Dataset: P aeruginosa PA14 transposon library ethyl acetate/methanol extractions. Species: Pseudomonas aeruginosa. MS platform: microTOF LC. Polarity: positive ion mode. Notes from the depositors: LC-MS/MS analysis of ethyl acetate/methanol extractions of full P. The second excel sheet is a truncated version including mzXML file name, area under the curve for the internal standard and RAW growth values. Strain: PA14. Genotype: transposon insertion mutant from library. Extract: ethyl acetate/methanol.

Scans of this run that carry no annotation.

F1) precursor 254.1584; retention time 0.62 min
mz,intensity
234.9500,266
198.9272,86
196.1181,121
195.1094,999
194.1280,291
167.1167,419
154.0669,146
125.0697,279
120.0801,86
98.0610,202

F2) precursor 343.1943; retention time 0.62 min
mz,intensity
300.0712,102
245.1269,159
244.1257,999
227.1033,340
210.9935,107
175.1113,88
173.0928,99
147.0753,516
130.0495,305
73.0832,93

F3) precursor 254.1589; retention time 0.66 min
mz,intensity
234.9520,59
220.0993,45
196.1190,142
195.1129,999
194.1277,159
167.1178,553
166.1310,163
125.0729,112
122.0911,68
98.0592,105

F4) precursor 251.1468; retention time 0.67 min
mz,intensity
251.1474,160
234.9408,132
195.1092,999
194.1216,365
178.1373,301
167.1183,433
154.0741,136
137.1001,128
111.0716,217
110.0730,169

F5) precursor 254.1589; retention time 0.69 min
mz,intensity
234.9458,75
197.1113,73
196.1171,169
195.1122,999
194.1299,193
167.1140,159
166.1356,93
125.0726,59
110.0732,72
98.0603,178

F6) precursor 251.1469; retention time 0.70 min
mz,intensity
234.9501,279
195.1115,999
194.1233,254
167.1270,122
153.1026,108
125.0696,162
122.1008,108
110.0721,290
98.0589,162
70.0670,106

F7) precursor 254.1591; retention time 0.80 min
mz,intensity
254.1612,87
234.9515,60
216.9387,51
197.1196,59
196.1132,135
195.1119,999
194.1251,108
167.1157,212
125.0680,167
98.0601,182

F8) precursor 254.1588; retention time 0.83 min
mz,intensity
254.1596,92
234.9495,151
196.1143,69
195.1131,999
194.1262,98
168.1149,51
167.1177,317
154.0765,40
125.0703,210
98.0588,51

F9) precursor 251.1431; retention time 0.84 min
mz,intensity
234.9481,111
211.1424,65
198.9227,119
195.1099,999
167.1115,99
138.0494,53
137.0403,81
125.0623,57
122.1005,55
110.0651,73

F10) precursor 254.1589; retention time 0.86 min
mz,intensity
254.1625,77
235.9495,32
234.9467,53
196.1143,74
195.1127,999
167.1169,281
153.0630,54
125.0704,164
98.0596,74
70.0641,35

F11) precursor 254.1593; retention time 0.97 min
mz,intensity
254.1607,112
237.1345,56
234.9461,91
196.1140,72
195.1127,999
194.1263,115
167.1181,118
126.0839,45
125.0732,126
98.0590,74

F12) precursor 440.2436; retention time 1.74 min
mz,intensity
323.1465,118
245.1259,203
244.1290,999
243.0222,140
230.1117,195
223.1074,144
213.1481,129
202.1182,122
169.1280,217
70.0696,181

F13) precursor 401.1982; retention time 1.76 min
mz,intensity
303.1397,222
302.1346,999
284.1255,76
205.0795,164
197.1272,182
169.1356,80
155.0833,296
127.0898,128
72.0791,88
70.0642,102

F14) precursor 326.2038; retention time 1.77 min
mz,intensity
289.1002,88
273.1352,82
226.1166,99
214.1287,220
213.1212,999
197.8726,93
190.0259,82
116.0708,266
86.0981,170
70.0642,167

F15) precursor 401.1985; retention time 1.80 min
mz,intensity
303.1344,88
302.1342,999
285.1153,37
205.0829,269
188.0722,43
169.1315,86
155.0821,199
146.0639,38
127.0874,50
70.0643,87

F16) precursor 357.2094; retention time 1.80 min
mz,intensity
308.0871,49
245.1281,188
244.1293,999
227.0995,76
183.1455,84
147.0763,225
136.0641,53
130.0513,130
101.0706,55
70.0627,84

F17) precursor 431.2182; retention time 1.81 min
mz,intensity
332.1456,338
301.1563,174
235.0919,284
218.1202,306
217.1163,999
197.1323,187
188.0705,635
187.1462,213
185.0895,197
146.0600,274

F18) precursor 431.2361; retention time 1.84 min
mz,intensity
218.1125,76
217.1180,999
189.0769,79
188.0696,656
187.1449,142
185.0938,72
169.1321,77
146.0581,318
144.0832,65
70.0697,75

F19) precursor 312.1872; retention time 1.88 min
mz,intensity
259.0890,97
218.0808,94
214.1173,148
213.1203,999
207.1241,115
203.1107,87
175.0787,117
169.1335,257
139.0778,89
72.0846,135

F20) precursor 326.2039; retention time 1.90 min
mz,intensity
214.1268,115
213.1226,999
211.1421,92
200.1748,44
183.1492,63
152.0635,55
130.0583,41
116.0718,174
86.0966,52
70.0665,39

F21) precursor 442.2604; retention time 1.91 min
mz,intensity
244.1309,119
231.1163,82
230.1116,999
215.1336,42
213.0875,237
185.1627,260
169.1348,74
147.0749,76
86.0983,63
70.0652,102

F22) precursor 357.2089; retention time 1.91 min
mz,intensity
245.1182,526
244.1290,999
229.1543,317
227.1012,238
211.1369,138
208.1068,165
181.0952,441
147.0753,123
116.0709,156
70.0643,200

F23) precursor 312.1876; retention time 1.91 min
mz,intensity
214.1221,175
213.1229,999
173.0771,86
170.1380,140
169.1289,211
156.0773,110
147.1133,78
120.0847,86
98.0624,145
70.0641,205

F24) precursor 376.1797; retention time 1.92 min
mz,intensity
313.1957,213
312.1908,999
294.1749,389
239.1349,528
229.1513,650
217.0841,207
201.1198,241
181.0875,389
153.1016,440
125.0711,284

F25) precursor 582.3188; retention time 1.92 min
mz,intensity
582.3230,582
465.2420,128
368.2009,142
351.1665,210
343.2307,150
240.1331,351
216.1378,123
215.1392,999
212.1013,96
129.1021,793

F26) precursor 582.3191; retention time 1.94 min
mz,intensity
582.3244,443
465.2438,199
368.1920,193
351.1668,388
343.2324,318
240.1324,284
216.1400,298
215.1372,979
167.0757,186
129.1006,999

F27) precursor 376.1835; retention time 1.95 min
mz,intensity
313.1897,121
312.1895,999
294.1786,106
266.1815,136
239.1383,503
229.1535,508
217.0955,103
181.0960,248
153.1015,217
135.0936,185

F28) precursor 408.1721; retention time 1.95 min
mz,intensity
304.1392,51
261.1181,74
246.1159,109
245.1126,999
244.1272,54
213.1232,93
158.0878,54
148.0658,85
136.0726,318
70.0650,264

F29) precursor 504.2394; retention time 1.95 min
mz,intensity
344.1806,82
261.1160,134
245.1370,63
244.1273,999
233.1272,81
227.1058,156
225.1211,64
199.1751,86
187.1068,127
147.0809,200

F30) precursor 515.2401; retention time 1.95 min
mz,intensity
303.1334,193
302.1365,999
285.1319,103
244.1335,132
230.1184,118
205.0808,172
186.1256,294
169.1302,89
155.0836,150
112.1037,118

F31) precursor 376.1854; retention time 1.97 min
mz,intensity
313.1930,150
312.1902,999
294.1870,174
239.1384,520
229.1554,984
182.0926,110
181.0935,244
155.0825,109
153.0991,250
125.0708,244

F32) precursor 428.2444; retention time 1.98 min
mz,intensity
314.1687,166
245.1315,181
244.1263,999
228.1050,79
227.1046,104
217.1196,203
183.1492,128
157.1317,94
147.0778,190
70.0663,86

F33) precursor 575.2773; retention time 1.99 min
mz,intensity
429.2217,190
428.2138,999
332.1575,112
331.1617,444
314.1311,122
245.1296,361
234.1117,110
226.1198,160
217.1331,638
195.1091,175

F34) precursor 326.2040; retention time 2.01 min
mz,intensity
229.1528,73
215.1343,87
214.1206,113
213.1235,999
183.1427,101
146.0217,73
143.1130,57
116.0724,133
86.0959,63
70.0655,119

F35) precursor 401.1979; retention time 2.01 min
mz,intensity
283.1703,110
229.1749,104
215.1418,186
202.1365,104
188.0671,147
187.0745,398
159.0738,999
152.0477,102
142.0507,186
70.0667,102

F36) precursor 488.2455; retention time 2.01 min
mz,intensity
342.1751,172
341.1817,825
245.1298,398
244.1292,999
229.1529,441
227.0979,124
217.1270,446
215.1369,155
147.0747,220
120.0837,145

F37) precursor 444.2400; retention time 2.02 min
mz,intensity
244.1267,999
231.0975,267
230.1126,247
227.0977,132
215.1317,83
199.1091,83
173.1289,139
147.0752,215
86.0935,86
70.0659,57

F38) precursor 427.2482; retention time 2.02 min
mz,intensity
314.1731,999
244.1287,429
218.1066,121
217.1162,659
211.1400,176
197.1342,112
183.1443,371
154.0743,179
147.0758,150
84.0807,104

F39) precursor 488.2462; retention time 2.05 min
mz,intensity
341.1826,501
245.1274,544
244.1302,619
229.1545,999
217.1349,549
182.0443,410
147.0726,184
130.0440,160
120.0810,162
70.0697,169

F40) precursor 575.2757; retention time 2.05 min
mz,intensity
429.2149,215
428.2149,999
331.1557,365
323.1564,160
245.1300,530
227.0970,169
226.1183,194
217.1316,591
213.1219,144
120.0836,275

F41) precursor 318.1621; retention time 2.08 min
mz,intensity
301.1692,229
300.1670,999
255.1124,252
244.1647,380
227.1143,403
217.1335,182
159.0606,192
153.1012,186
125.0715,177
84.0816,180

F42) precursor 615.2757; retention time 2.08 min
mz,intensity
615.2782,151
369.1674,88
351.1670,163
286.1318,114
248.1104,83
247.1095,999
240.1322,268
229.1548,207
222.1226,92
181.0954,141

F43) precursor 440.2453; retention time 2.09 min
mz,intensity
327.1695,413
230.1113,267
229.1496,251
213.1143,185
212.1036,999
211.1423,333
196.0598,491
183.1464,262
116.0711,209
86.0950,195

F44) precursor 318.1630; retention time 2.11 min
mz,intensity
301.1722,292
300.1697,999
255.1114,351
244.1645,415
227.1190,610
181.0916,154
153.1045,390
147.1135,423
125.0728,252
84.0837,206

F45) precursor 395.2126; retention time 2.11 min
mz,intensity
363.1703,291
348.1932,175
267.1308,208
266.1254,865
249.0976,518
244.1202,181
217.1178,606
155.0898,996
110.0715,999
86.0931,214

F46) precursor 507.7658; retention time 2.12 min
mz,intensity
474.2097,772
363.1776,610
328.1728,268
314.1750,721
295.1476,399
266.1255,696
237.1108,520
217.1175,999
191.0824,335
155.0971,290

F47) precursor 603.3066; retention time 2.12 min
mz,intensity
603.3141,58
407.1921,86
261.1250,68
245.1329,140
244.1301,999
233.1286,68
197.1264,163
169.1311,99
136.0768,53
130.0493,64

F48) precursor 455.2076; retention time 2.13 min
mz,intensity
245.1008,45
244.1241,51
241.0807,137
223.0759,41
216.1429,161
215.1389,999
213.0909,49
195.0761,44
167.0820,91
156.0989,50

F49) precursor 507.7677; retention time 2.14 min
mz,intensity
491.2343,167
474.2100,345
473.2236,170
363.1775,335
346.1518,238
314.1688,365
266.1245,368
218.1228,168
217.1187,999
155.0898,260

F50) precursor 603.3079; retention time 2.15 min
mz,intensity
603.3149,46
407.1880,56
360.1905,49
261.1213,47
245.1299,120
244.1292,999
227.1046,52
197.1268,111
169.1324,92
147.0746,114

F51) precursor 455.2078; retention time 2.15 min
mz,intensity
321.1418,55
310.8571,62
241.0858,56
216.1440,98
215.1375,999
211.1473,101
195.0745,89
183.1502,127
171.1124,53
70.0663,65

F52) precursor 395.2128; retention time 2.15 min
mz,intensity
363.1801,189
346.1717,173
328.1418,198
314.1740,209
266.1244,541
249.1005,355
245.1116,260
217.1155,714
155.0899,593
110.0734,999

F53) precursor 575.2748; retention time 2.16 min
mz,intensity
429.2110,703
428.2112,999
332.1621,379
331.1651,563
245.1261,529
244.1390,265
230.1149,233
226.1170,305
217.1279,914
197.1273,282

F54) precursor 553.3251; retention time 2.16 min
mz,intensity
245.1319,70
244.1302,999
229.1528,91
227.1008,98
211.1440,368
183.1470,119
147.0762,135
130.0464,60
110.0734,51
86.0997,70

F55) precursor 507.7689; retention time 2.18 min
mz,intensity
474.2091,355
363.1756,345
346.1517,342
345.1641,206
314.1701,831
266.1250,440
235.1179,239
217.1171,999
155.0929,198
110.0706,204

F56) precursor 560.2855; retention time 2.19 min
mz,intensity
344.1813,38
232.0937,45
231.0975,646
218.1220,127
217.1181,999
203.1019,405
199.1077,38
168.0652,39
86.0970,56
70.0660,37

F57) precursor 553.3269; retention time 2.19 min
mz,intensity
553.3223,41
343.1953,50
309.1402,51
245.1365,84
244.1295,999
227.1055,72
211.1454,139
183.1490,118
169.1368,39
147.0758,158

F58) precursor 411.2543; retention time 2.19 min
mz,intensity
302.1643,99
266.1162,97
255.0994,113
236.1562,99
222.1191,110
213.1220,999
192.0616,118
153.0952,110
84.0805,110
70.0669,105

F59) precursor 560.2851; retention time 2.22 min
mz,intensity
331.2064,61
245.1126,186
231.0972,344
218.1228,74
217.1166,999
204.0993,53
203.1015,212
183.1485,53
169.0964,143
141.1022,59

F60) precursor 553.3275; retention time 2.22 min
mz,intensity
440.2504,31
310.2167,31
245.1317,99
244.1289,999
229.1545,61
227.1000,53
211.1424,220
183.1474,78
147.0766,184
